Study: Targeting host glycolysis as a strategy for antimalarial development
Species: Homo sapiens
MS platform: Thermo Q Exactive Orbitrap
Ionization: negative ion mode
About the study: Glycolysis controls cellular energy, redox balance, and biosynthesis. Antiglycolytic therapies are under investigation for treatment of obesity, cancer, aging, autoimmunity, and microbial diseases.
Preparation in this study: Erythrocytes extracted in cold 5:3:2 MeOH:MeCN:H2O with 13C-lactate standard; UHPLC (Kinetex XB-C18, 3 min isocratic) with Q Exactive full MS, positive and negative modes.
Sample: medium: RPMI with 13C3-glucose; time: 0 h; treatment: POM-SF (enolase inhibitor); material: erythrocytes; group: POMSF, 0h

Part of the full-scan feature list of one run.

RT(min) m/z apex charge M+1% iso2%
0.06 90.922 8.8e3 - - -
0.06 195.051 8.3e3 - - -
0.09 153.041 8.1e3 - - -
0.09 89.924 8.0e3 - - -
0.09 74.989 7.4e3 - - -
0.13 142.086 8.2e3 - - -
0.14 151.061 1.0e4 - - -
0.14 188.030 7.6e3 - - -
0.15 170.027 9.9e3 - - -
0.18 69.010 7.6e3 - - -
0.19 144.102 7.1e3 - - -
0.21 185.056 1.0e4 - - -
0.21 143.990 7.7e3 - - -
0.23 209.057 9.2e3 - - -
0.23 207.105 7.9e3 - - -
0.24 131.089 8.2e3 - - -
0.24 80.964 7.5e3 - - -
0.27 303.961 8.4e3 - - -
0.27 138.038 8.2e3 - - -
0.27 120.029 7.7e3 - - -
0.28 170.027 8.4e3 - - -
0.28 163.075 7.8e3 - - -
0.29 192.077 9.0e3 - - -
0.29 175.995 8.6e3 - - -
0.29 154.995 8.3e3 - - -
0.29 118.968 7.4e3 - - -
0.31 232.869 9.4e3 - - -
0.31 116.931 8.3e3 - - -
0.31 153.041 7.7e3 - - -
0.31 198.051 7.7e3 - - -
0.31 139.022 6.9e3 - - -
0.32 223.118 9.4e3 - - -
0.32 101.006 7.3e3 - - -
0.33 125.927 8.4e3 - - -
0.33 211.072 8.4e3 - - -
0.35 118.931 7.9e3 - - -
0.36 163.050 7.7e3 - - -
0.36 165.058 7.4e3 - - -
0.37 97.028 9.9e3 - - -
0.37 291.989 8.6e3 - - -
0.37 138.038 8.3e3 - - -
0.37 108.055 7.4e3 - - -
0.41 370.923 9.6e3 - - -
0.41 173.056 8.5e3 - - -
0.41 123.030 7.9e3 - - -
0.41 204.903 7.6e3 - - -
0.41 152.082 7.5e3 - - -
0.42 213.149 1.0e4 - - -
0.42 152.001 8.4e3 - - -
0.44 181.097 7.2e3 - - -
0.45 163.078 8.5e3 - - -
0.45 90.922 8.2e3 - - -
0.45 144.102 7.9e3 - - -
0.45 99.055 7.0e3 - - -
0.46 242.220 9.2e3 - - -
0.49 183.040 9.0e3 - - -
0.50 165.029 7.7e3 - - -
0.51 86.000 9.0e3 - - -
0.51 116.931 8.5e3 - - -
0.51 149.023 8.0e3 - - -
0.53 143.009 9.1e3 - - -
0.54 134.060 7.1e3 - - -
0.55 167.056 9.0e3 - - -
0.55 101.006 7.9e3 - - -
0.56 157.011 9.3e3 - - -
0.56 201.113 8.7e3 - - -
0.56 116.931 8.0e3 - - -
0.56 63.991 7.6e3 - - -
0.58 192.077 9.3e3 - - -
0.58 211.133 8.8e3 - - -
0.59 369.925 1.0e4 - - -
0.59 151.014 8.5e3 - - -
0.59 179.082 8.3e3 - - -
0.59 214.119 7.7e3 - - -
0.60 212.910 1.0e4 - - -
0.60 207.105 8.2e3 - - -
0.60 167.081 8.2e3 - - -
0.60 223.028 8.0e3 - - -
0.60 209.067 7.9e3 - - -
0.60 130.058 6.6e3 - - -
0.62 225.062 9.9e3 - - -
0.62 60.008 9.2e3 - - -
0.62 142.974 7.3e3 - - -
0.62 92.032 7.2e3 - - -
0.63 178.050 9.4e3 - - -
0.63 168.029 8.7e3 - - -
0.64 142.013 9.8e3 - - -
0.64 149.023 9.1e3 - - -
0.65 115.022 9.2e3 - - -
0.67 208.072 9.0e3 - - -
0.67 275.966 8.3e3 - - -
0.67 94.040 7.1e3 - - -
0.68 223.100 9.2e3 - - -
0.68 109.022 9.0e3 - - -
0.69 137.054 1.0e4 - - -
0.71 75.018 7.0e3 - - -
0.72 186.051 8.9e3 - - -
0.72 143.009 8.1e3 - - -
0.72 77.011 7.8e3 - - -
0.72 74.031 7.4e3 - - -
0.73 165.029 8.7e3 - - -
0.75 170.027 7.9e3 - - -
0.76 180.066 8.3e3 - - -
0.76 139.022 7.3e3 - - -
0.77 73.039 8.5e3 - - -
0.77 198.051 8.1e3 - - -
0.77 183.138 7.7e3 - - -
0.77 123.030 7.5e3 - - -
0.78 151.061 9.6e3 - - -
0.78 142.995 8.4e3 - - -
0.78 141.010 7.9e3 - - -
0.78 211.072 7.4e3 - - -
0.80 75.026 8.9e3 - - -
0.80 173.056 8.8e3 - - -
0.80 208.072 8.3e3 - - -
0.81 159.065 9.8e3 - - -
0.81 143.009 8.1e3 - - -
0.81 80.964 7.8e3 - - -
0.81 118.049 7.3e3 - - -
0.82 143.020 9.6e3 - - -
0.82 86.000 8.8e3 - - -
0.84 211.133 8.1e3 - - -
0.84 219.175 7.5e3 - - -
0.85 183.040 9.0e3 - - -
0.85 184.035 8.2e3 - - -
0.86 168.029 7.6e3 - - -
0.87 257.925 7.8e3 - - -
0.87 175.071 6.5e3 - - -
0.87 244.985 6.3e3 - - -
0.89 106.917 8.8e3 - - -
0.89 183.004 6.6e3 - - -
0.89 207.105 6.4e3 - - -
0.90 63.991 7.0e3 - - -
0.91 201.113 8.6e3 - - -
0.93 144.040 9.6e3 - - -
0.93 125.927 8.6e3 - - -
0.93 173.056 8.3e3 - - -
0.93 159.047 7.8e3 - - -
0.93 131.089 7.7e3 - - -
0.93 148.024 6.9e3 - - -
0.94 131.008 9.0e3 - - -
0.94 140.082 8.3e3 - - -
0.96 94.040 7.7e3 - - -
0.98 125.023 8.7e3 - - -
0.98 151.014 8.6e3 - - -
0.98 142.995 7.2e3 - - -
0.99 163.039 1.0e4 - - -
0.99 219.175 8.2e3 - - -
0.99 118.050 7.5e3 - - -
0.99 104.042 6.5e3 - - -
1.00 163.075 7.9e3 - - -
1.00 60.008 7.7e3 - - -
1.02 163.078 8.9e3 - - -
1.02 222.120 7.3e3 - - -
1.02 165.029 7.1e3 - - -
1.04 180.066 9.8e3 - - -
1.04 125.059 6.9e3 - - -
1.05 101.006 8.3e3 - - -
1.52 116.042 9.3e3 - - -
1.58 185.081 8.8e3 - - -
1.68 314.980 9.6e3 - - -
1.70 200.173 1.0e4 - - -
1.76 96.031 9.4e3 - - -
1.76 142.995 8.4e3 - - -
1.77 172.097 9.6e3 - - -
1.77 141.054 9.0e3 - - -
1.77 160.060 8.7e3 - - -
1.77 203.990 8.5e3 - - -
1.80 138.038 8.5e3 - - -
1.81 140.082 8.6e3 - - -
1.84 169.122 9.0e3 - - -
1.84 212.979 8.6e3 - - -
1.84 116.923 8.0e3 - - -
1.84 183.004 7.7e3 - - -
1.85 182.045 9.4e3 - - -
1.89 124.998 1.0e4 - - -
1.90 118.968 7.8e3 - - -
1.90 90.932 7.4e3 - - -
1.91 171.065 9.3e3 - - -
1.93 118.021 8.9e3 - - -
1.94 233.867 9.0e3 - - -
1.97 393.963 8.0e3 - - -
1.99 173.056 8.8e3 - - -
2.00 167.056 1.0e4 - - -
2.00 115.022 7.6e3 - - -
2.02 124.998 1.0e4 - - -
2.03 238.119 8.8e3 - - -
2.03 60.008 8.6e3 - - -
2.03 201.113 7.5e3 - - -
2.04 172.957 9.5e3 - - -
2.04 130.094 9.4e3 - - -
2.04 143.009 9.1e3 - - -
2.04 149.023 9.0e3 - - -
2.04 147.968 8.7e3 - - -
2.04 192.077 7.3e3 - - -
2.04 103.030 6.8e3 - - -
2.06 151.014 7.7e3 - - -
2.08 194.937 9.3e3 - - -
2.08 96.031 8.3e3 - - -
2.08 213.149 8.3e3 - - -
